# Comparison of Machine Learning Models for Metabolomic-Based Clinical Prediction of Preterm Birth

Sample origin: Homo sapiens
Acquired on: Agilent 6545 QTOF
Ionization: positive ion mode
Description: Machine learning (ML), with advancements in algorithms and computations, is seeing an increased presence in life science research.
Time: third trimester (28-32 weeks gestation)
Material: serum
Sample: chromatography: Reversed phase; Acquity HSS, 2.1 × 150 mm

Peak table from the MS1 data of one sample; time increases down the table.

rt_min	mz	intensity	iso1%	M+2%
4.55	283.164	5.4e2	-	-
4.56	608.340	1.8e3	48	-
4.56	530.824	9.8e2	36	-
4.56	561.811	9.4e2	-	-
4.56	565.282	8.2e2	-	-
4.56	230.139	8.0e2	-	-
4.56	617.846	6.6e2	54	-
4.56	166.086	2.0e3	-	-
4.56	959.554	1.1e3	-	-
4.56	857.487	7.5e2	76	-
4.56	777.448	5.6e2	51	-
4.56	289.158	5.3e2	-	-
4.56	495.240	5.3e2	-	-
4.57	985.570	2.0e3	55	-
4.57	111.080	9.4e2	-	-
4.57	170.118	9.0e2	-	-
4.57	91.504	5.3e2	-	-
4.57	210.110	2.6e3	-	-
4.57	269.099	1.4e3	-	-
4.58	248.126	3.9e3	12	-
4.58	249.109	8.0e2	-	-
4.58	226.144	6.5e2	-	-
4.58	386.204	4.0e3	17	-
4.58	253.141	1.6e3	-	-
4.58	567.327	1.4e3	-	-
4.58	294.691	1.1e3	47	-
4.58	260.154	8.8e2	-	-
4.58	586.860	7.4e2	-	-
4.58	213.073	7.0e2	-	-
4.59	617.345	1.1e3	-	-
4.59	313.664	9.3e2	34	-
4.59	364.221	5.8e2	-	-
4.59	224.128	1.2e3	-	-
4.59	125.095	6.8e2	-	-
4.60	566.330	3.8e3	-	-
4.60	358.209	2.1e3	15	-
4.60	123.081	2.1e3	-	-
4.60	196.096	1.1e3	-	-
4.60	217.143	9.3e2	-	-
4.60	121.101	6.7e2	-	-
4.60	597.850	5.6e2	-	-
4.61	212.071	8.2e2	-	-
4.62	199.131	2.0e3	-	-
4.62	237.160	1.9e3	16	-
4.62	520.331	1.5e3	24	-
4.62	347.166	1.4e3	-	-
4.62	481.275	9.1e2	-	-
4.62	209.078	2.8e3	-	-
4.62	402.235	1.9e3	24	-
4.63	104.043	9.2e2	-	-
4.63	143.061	7.7e2	-	-
4.63	220.133	6.5e2	-	-
4.63	150.089	3.8e3	9	-
4.63	174.092	3.1e3	18	-
4.63	86.060	2.8e3	-	-
4.63	930.547	2.3e3	-	-
4.63	58.065	2.0e3	-	-
4.63	193.077	1.7e3	-	-
4.63	586.358	1.0e3	-	-
4.63	251.146	8.3e2	-	-
4.63	106.041	8.1e2	-	-
4.63	309.130	5.1e2	-	-
4.64	239.070	3.0e3	11	-
4.64	138.062	1.5e3	-	-
4.64	245.086	9.1e2	-	-
4.64	118.051	8.1e2	-	-
4.64	127.122	6.2e2	-	-
4.64	114.091	5.0e2	-	-
4.64	211.143	2.2e3	-	-
4.64	265.104	1.7e3	-	-
4.64	97.065	1.2e3	-	-
4.65	451.250	9.1e2	-	-
4.65	337.211	7.4e2	-	-
4.65	241.141	7.4e2	-	-
4.65	842.476	5.5e2	-	-
4.66	139.075	1.5e3	-	-
4.66	931.546	6.4e2	-	-
4.66	252.159	5.6e2	-	-
4.66	263.125	5.2e2	-	-
4.67	192.101	1.7e3	-	-
4.67	469.277	9.7e2	29	-
4.67	234.123	8.6e2	-	-
4.67	642.392	6.3e2	-	-
4.67	652.883	5.6e2	48	-
4.67	594.354	5.3e2	81	-
4.68	137.096	1.0e3	-	-
4.68	129.091	6.7e2	-	-
4.68	527.315	5.2e2	-	-
4.68	183.063	1.5e3	-	-
4.68	385.242	1.1e3	-	-
4.68	609.307	1.1e3	-	-
4.68	719.910	9.7e2	-	-
4.68	307.099	8.5e2	-	-
4.69	233.114	1.5e3	-	-
4.69	663.874	1.0e3	106	-
4.69	243.114	7.6e2	-	-
4.69	205.044	5.8e2	-	-
4.69	531.801	5.7e2	65	-
4.69	641.892	7.8e2	-	-
4.70	225.110	3.7e3	12	-
4.70	400.219	5.5e2	-	-
4.70	286.237	2.2e3	-	-
4.70	163.550	1.3e3	-	-
4.70	670.881	5.2e2	-	-
4.71	217.143	2.0e3	-	-
4.71	283.151	1.9e3	-	-
4.71	169.086	1.7e3	-	-
4.71	719.409	1.6e3	52	-
4.71	697.425	6.1e2	-	-
4.71	734.421	5.8e2	-	-
4.71	291.080	5.6e2	-	-
4.71	671.875	5.5e2	-	-
4.71	369.198	5.2e2	-	-
4.72	229.107	3.3e3	13	-
4.72	261.157	1.6e3	-	-
4.72	189.051	6.5e2	-	-
4.72	806.460	5.9e2	-	-
4.72	137.054	5.3e2	-	-
4.72	386.204	4.0e3	17	-
4.72	699.441	1.3e3	41	-
4.72	143.117	9.4e2	-	-
4.72	672.879	9.3e2	70	-
4.72	289.102	8.1e2	-	-
4.72	250.144	7.5e2	-	-
4.72	364.221	6.4e2	-	-
4.72	143.035	5.8e2	-	-
4.72	888.516	5.3e2	53	-
4.72	679.886	5.0e2	92	-
4.73	211.131	1.6e3	-	-
4.73	784.949	5.3e2	63	-
4.73	697.927	5.2e2	-	-
4.73	728.413	1.3e3	75	-
4.73	357.117	5.6e2	-	-
4.73	672.377	5.2e2	-	-
4.73	752.959	5.0e2	-	-
4.74	103.054	1.6e3	-	-
4.74	775.445	1.3e3	67	-
4.74	564.357	9.5e2	44	-
4.74	960.555	5.7e2	-	-
4.74	805.961	5.3e2	78	-
4.74	238.180	1.9e3	-	-
4.74	830.477	1.4e3	-	-
4.74	350.225	1.2e3	40	-
4.74	223.110	9.5e2	-	-
4.74	622.355	7.6e2	-	-
4.74	727.411	7.3e2	72	-
4.74	750.425	6.5e2	67	-
4.75	587.336	8.2e2	50	-
4.75	219.099	7.8e2	-	-
4.75	265.121	6.9e2	-	-
4.75	726.415	6.1e2	67	-
4.75	172.133	5.8e2	-	-
4.75	289.160	5.6e2	-	-
4.75	320.464	5.4e2	-	-
4.76	921.428	1.5e3	-	-
4.76	774.942	1.1e3	-	-
4.76	279.096	9.2e2	-	-
4.76	608.757	9.0e2	56	-
4.76	216.100	8.5e2	-	-
4.76	406.260	6.8e2	-	-
4.76	304.180	6.5e2	-	-
4.76	480.191	5.8e2	-	-
4.76	753.456	5.0e2	-	-
4.77	783.947	1.2e3	92	-
4.77	830.978	1.0e3	32	-
4.77	597.766	1.0e3	67	-
4.77	411.496	7.0e2	56	-
4.77	838.479	6.9e2	71	-
4.77	416.750	5.8e2	58	-
4.77	168.138	2.1e3	-	-
4.77	461.218	1.0e3	48	-
4.77	782.944	7.0e2	-	-
4.78	677.398	3.2e3	39	-
4.78	253.140	2.8e3	17	-
4.78	525.739	1.4e3	57	-
4.78	405.759	1.1e3	-	-
4.78	592.345	1.1e3	40	-
4.78	283.114	9.3e2	-	-
4.78	363.478	8.5e2	57	-
4.78	427.741	6.9e2	51	-
4.78	544.712	6.0e2	46	-
4.78	810.506	5.8e2	46	-
4.78	424.732	5.4e2	-	-
4.78	536.730	5.1e2	-	-
4.78	839.481	1.3e3	76	-
4.78	329.156	1.1e3	-	-
4.78	831.479	8.9e2	-	-
4.78	382.485	7.7e2	81	-
4.78	135.080	6.4e2	-	-
4.78	323.093	5.8e2	-	-
4.78	495.276	5.7e2	-	-
4.79	218.115	1.5e3	-	-
4.79	642.870	5.9e2	94	-
4.79	783.445	5.7e2	-	-
4.79	573.223	5.2e2	-	-
4.79	554.250	1.3e3	46	-
4.79	653.334	5.9e2	-	-
4.79	261.070	5.5e2	-	-
4.79	790.954	5.0e2	-	-
4.80	209.115	3.6e3	12	-
